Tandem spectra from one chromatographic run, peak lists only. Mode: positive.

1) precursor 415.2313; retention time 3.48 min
146.060 7
205.095 21
211.144 32
212.146 4
233.126 100
234.129 11
251.138 12

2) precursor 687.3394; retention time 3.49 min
84.959 6
249.091 5
267.102 6
285.077 5
295.097 74
296.099 8
313.107 100
314.110 13
331.119 72
332.121 11
477.201 19
495.213 15
505.232 52
506.235 13
523.244 20
524.249 5

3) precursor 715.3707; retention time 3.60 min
84.960 3
249.090 6
267.103 5
285.114 5
295.097 76
296.100 13
303.123 4
313.107 100
314.111 13
331.118 69
332.122 8
505.233 62
506.237 14
523.245 23
524.251 6

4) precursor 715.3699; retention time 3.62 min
84.960 5
249.091 3
267.103 6
285.111 4
295.097 81
296.101 11
303.124 4
313.108 100
314.111 15
331.118 75
332.121 7
505.234 64
506.236 23
523.244 27
524.245 7

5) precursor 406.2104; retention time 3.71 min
196.073 100
197.076 13
197.128 11
198.052 5
211.144 30
214.084 3

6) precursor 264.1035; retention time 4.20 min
70.066 4
91.054 5
138.057 4
151.046 4
160.051 4
169.057 5
190.057 4
199.064 5
219.092 20
220.096 5
245.128 6
247.088 5
262.100 5
264.104 100

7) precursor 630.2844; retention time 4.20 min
245.128 5
264.102 100
265.103 6
386.163 27
386.665 12
387.165 3
508.225 3

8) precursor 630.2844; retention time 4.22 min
245.128 4
264.102 100
265.104 6
266.098 3
386.162 27
386.663 14
387.166 3

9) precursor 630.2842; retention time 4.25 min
245.127 2
264.102 100
265.105 5
386.162 25
386.664 12
387.163 3

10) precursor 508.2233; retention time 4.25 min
245.129 4
264.102 41
265.105 2
267.110 100
268.113 4
283.075 2
386.161 3
386.666 3

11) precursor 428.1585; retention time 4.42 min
182.116 4
184.037 49
185.040 3
245.130 4
267.111 100
268.114 14

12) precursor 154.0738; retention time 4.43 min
70.065 26
110.059 5
125.071 5
137.072 5
154.074 100

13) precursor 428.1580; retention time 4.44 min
182.114 2
184.037 49
185.040 5
245.128 3
267.111 100
268.114 13

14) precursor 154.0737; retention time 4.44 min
70.065 34
97.076 6
110.060 5
125.070 9
154.073 100

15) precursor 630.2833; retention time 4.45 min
245.129 4
264.102 100
265.105 6
386.163 26
386.662 10
387.164 5
508.223 4

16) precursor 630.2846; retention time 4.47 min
245.129 3
264.102 100
265.104 7
386.163 23
386.664 9
388.174 3

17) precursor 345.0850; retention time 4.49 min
162.055 10
184.037 100
185.039 13
317.055 5

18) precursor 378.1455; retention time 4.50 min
100.039 17
118.065 4
136.076 5
157.076 4
162.055 100
163.058 8
175.086 6
216.088 14
217.097 40
218.099 4
245.129 5

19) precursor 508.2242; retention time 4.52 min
245.128 4
264.102 39
265.104 3
267.110 100
268.114 6
386.163 4

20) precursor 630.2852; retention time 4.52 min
245.128 5
264.102 100
265.105 8
386.162 29
386.664 14
387.164 6

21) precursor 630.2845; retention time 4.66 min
245.128 5
264.102 100
265.105 6
386.161 27
386.663 13
387.165 3
389.169 3
508.221 3

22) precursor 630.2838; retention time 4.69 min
245.129 3
264.102 100
265.104 6
386.162 25
386.664 12
387.167 3
388.172 2
508.223 2

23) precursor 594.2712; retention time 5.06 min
130.065 82
131.068 5
284.139 100
285.143 12
286.157 10
311.138 8

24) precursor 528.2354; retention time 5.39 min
70.065 3
120.081 3
130.065 23
131.069 2
155.083 3
229.154 5
243.088 100
244.090 13
286.155 21
287.159 4

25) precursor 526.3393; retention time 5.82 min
86.097 2
130.065 100
131.068 11
132.080 3
155.081 2
170.059 2
227.177 5
228.062 7
229.154 2
300.171 62
301.174 10
322.153 3

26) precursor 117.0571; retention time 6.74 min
89.038 48
90.046 32
115.054 2
117.057 100

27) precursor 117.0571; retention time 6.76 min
89.039 45
90.046 29
91.050 5
115.055 3
117.057 100

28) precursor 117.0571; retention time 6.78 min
89.038 50
90.046 26
91.050 4
117.057 100

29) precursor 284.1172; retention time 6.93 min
130.065 4
167.061 8
284.118 100

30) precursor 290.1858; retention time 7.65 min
156.012 5
176.081 7
190.029 8
191.037 7
204.077 14
205.083 7
226.006 16
228.002 11
247.132 16
248.140 52
249.142 16
251.038 6
256.075 6
290.186 100

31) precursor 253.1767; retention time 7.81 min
120.044 11
143.059 4
167.073 6
207.114 5
211.086 9
251.174 7
253.177 100

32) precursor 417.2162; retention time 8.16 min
119.049 28
120.052 3
157.088 3
275.119 4
289.133 9
343.181 3
373.228 45
374.231 15
417.217 100

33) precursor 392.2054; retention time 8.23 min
173.083 19
200.108 12
214.085 46
228.103 14
291.113 84
292.115 14
307.107 21
332.185 50
392.205 100

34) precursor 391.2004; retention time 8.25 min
173.083 1
183.093 1
197.107 1
214.087 2
291.112 31
292.115 5
293.091 2
305.128 1
307.107 5
308.114 2
317.128 1
319.107 3
321.122 2
331.144 2
332.186 2
333.122 3
375.299 1
391.201 100

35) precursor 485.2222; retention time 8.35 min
242.154 100
243.157 29
244.163 3
485.223 15

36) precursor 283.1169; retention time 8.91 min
91.054 12
119.049 100
120.053 9
129.055 5
281.172 32
283.118 7

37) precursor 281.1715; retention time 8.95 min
91.054 3
119.049 39
164.106 3
281.172 100

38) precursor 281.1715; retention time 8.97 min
119.049 14
263.164 3
281.172 100

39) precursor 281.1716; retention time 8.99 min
119.049 13
250.086 5
279.113 3
281.172 100

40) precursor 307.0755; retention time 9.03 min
215.036 4
216.044 5
250.006 42
251.009 9
252.003 18
263.013 3
307.076 100

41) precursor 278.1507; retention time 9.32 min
277.263 13
278.151 100

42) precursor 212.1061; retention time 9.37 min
130.065 2
154.065 11
168.079 5
173.082 7
183.067 6
184.074 21
195.067 2
196.075 29
197.082 43
198.089 23
210.090 9
212.106 100

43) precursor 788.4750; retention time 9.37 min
278.151 100
279.154 17
296.161 6
530.303 2
530.804 2
533.312 15
534.316 5

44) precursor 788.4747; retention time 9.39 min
278.150 100
279.153 17
296.160 6
530.302 2
530.803 3
533.311 15
534.314 6

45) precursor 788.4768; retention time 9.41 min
278.150 100
279.153 18
296.161 5
411.728 2
530.803 3
533.310 16
534.314 6

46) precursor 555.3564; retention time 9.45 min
202.085 6
256.168 100
257.170 16
282.183 7
300.194 86
301.197 15
302.207 5

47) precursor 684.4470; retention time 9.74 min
107.085 4
111.044 2
119.085 100
120.088 10
129.054 5
135.080 31
136.083 3
147.065 2
224.237 27
225.240 4
270.243 19
271.245 4
281.138 10
415.211 45
416.214 11
417.216 2
684.447 3

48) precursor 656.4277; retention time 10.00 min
175.015 10
224.237 11
231.078 6
270.185 100
270.242 11
271.188 19
271.245 2
275.069 5
331.130 42
332.134 8
387.193 39
388.197 7
656.429 4

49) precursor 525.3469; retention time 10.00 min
224.237 7
256.169 100
257.173 17
258.185 29
259.191 3
270.185 51
270.243 10
271.189 9

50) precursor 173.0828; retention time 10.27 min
115.053 5
130.065 19
144.080 81
145.084 7
173.083 100

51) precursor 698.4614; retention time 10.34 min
107.085 5
119.085 100
120.089 9
129.054 3
133.064 2
135.080 31
136.084 3
147.065 2
238.254 10
281.138 8
284.258 10
415.211 43
416.215 11

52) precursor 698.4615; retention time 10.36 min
105.070 4
107.085 4
111.044 3
119.085 100
120.089 11
129.055 3
135.080 29
136.084 2
147.065 3
238.253 11
239.257 2
281.139 8
284.258 13
285.261 2
415.211 44
416.215 11

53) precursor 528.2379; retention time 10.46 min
226.253 100
227.257 11
272.258 83
273.262 13

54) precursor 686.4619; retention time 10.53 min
107.085 4
111.043 4
119.085 100
120.088 10
129.055 4
135.080 28
147.064 4
226.253 27
227.256 3
272.201 10
272.258 14
281.139 10
415.211 39
416.214 10

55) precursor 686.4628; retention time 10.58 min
107.086 4
111.045 3
119.085 100
120.089 9
129.055 5
135.080 29
147.065 3
226.253 31
227.256 4
272.200 5
272.258 22
273.261 3
281.138 10
415.211 39
416.213 13

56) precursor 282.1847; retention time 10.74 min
81.070 5
172.075 6
173.083 26
183.068 5
184.076 36
185.078 6
186.091 11
196.076 16
197.083 15
198.090 13
210.089 9
224.106 8
238.252 17
282.185 100

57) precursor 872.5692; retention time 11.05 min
306.183 100
307.186 19
324.193 5
586.368 2
586.869 2
589.376 18
590.379 7

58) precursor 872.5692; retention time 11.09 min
306.183 100
307.186 18
324.193 6
586.368 3
586.868 3
589.376 20
590.379 8

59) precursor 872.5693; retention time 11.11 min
306.182 100
307.186 18
324.194 6
586.367 3
586.868 3
589.375 17
590.379 7

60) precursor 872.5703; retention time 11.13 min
306.182 100
307.186 18
324.193 6
586.366 2
586.867 3
589.376 21
590.379 7

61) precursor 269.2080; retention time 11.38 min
98.984 7
144.080 3
159.068 12
173.084 27
184.076 6
186.091 5
198.091 4
224.238 3
226.252 5
269.209 100

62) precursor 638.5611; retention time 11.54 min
86.096 3
284.201 3
286.217 100
287.220 20
353.353 22
354.356 5

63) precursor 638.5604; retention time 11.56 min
86.096 2
286.217 100
287.220 20
353.353 21
354.356 5

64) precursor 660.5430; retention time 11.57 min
308.199 16
309.203 3
375.335 100
376.338 22
377.340 2

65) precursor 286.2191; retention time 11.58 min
130.065 2
144.081 6
145.087 2
160.076 1
172.076 1
173.084 35
173.168 1
173.182 1
174.088 10
186.091 17
187.098 6
188.104 1
200.107 3
284.200 2
286.221 100

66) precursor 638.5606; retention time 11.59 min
86.096 3
286.216 100
287.220 20
353.353 22
354.356 5

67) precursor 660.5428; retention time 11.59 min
308.199 17
309.201 3
375.335 100
376.338 24
377.341 2

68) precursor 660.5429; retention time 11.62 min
308.198 18
309.202 4
375.334 100
376.338 26
377.341 3

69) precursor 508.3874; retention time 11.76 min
98.976 10
191.180 8
195.069 7
209.085 8
209.189 6
227.095 9
241.147 8
265.148 25
267.193 100
273.190 9
283.158 32
301.168 22
312.289 7
377.281 24
377.782 11
386.286 97
386.788 50
387.289 13

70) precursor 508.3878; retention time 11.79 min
98.975 6
191.180 8
209.190 9
227.095 8
241.147 8
259.158 7
265.147 27
267.193 95
273.189 6
283.158 30
301.169 23
312.290 7
343.180 6
377.281 24
377.782 10
386.287 100
386.788 48
387.290 13

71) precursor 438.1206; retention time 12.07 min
306.043 100
307.046 15
308.040 16
318.080 4

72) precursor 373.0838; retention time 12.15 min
373.084 100

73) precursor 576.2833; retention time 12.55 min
149.023 4
195.013 3
214.038 3
223.044 5
242.070 4
251.075 8
261.043 3
279.054 2
279.107 5
298.132 2
301.141 100
302.144 9
307.138 6
427.070 3
437.208 39
437.710 21
438.211 6
539.196 3

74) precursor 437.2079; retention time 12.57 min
167.997 8
177.002 12
186.007 14
195.012 19
204.981 20
217.053 13
222.991 15
235.064 15
251.075 12
253.074 9
261.043 34
270.101 12
279.054 31
279.106 25
297.064 25
298.132 38
307.137 84
437.208 100

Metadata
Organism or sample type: Burkholderia
MS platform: impact
Preparation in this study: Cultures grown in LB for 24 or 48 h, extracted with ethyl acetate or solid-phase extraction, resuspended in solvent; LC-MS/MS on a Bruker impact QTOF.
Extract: ethyl acetate
Medium: LB
Time: 48 h
Project: Burkholderia trimethoprim LB
Keywords: Burkholderia, Trimethoprim
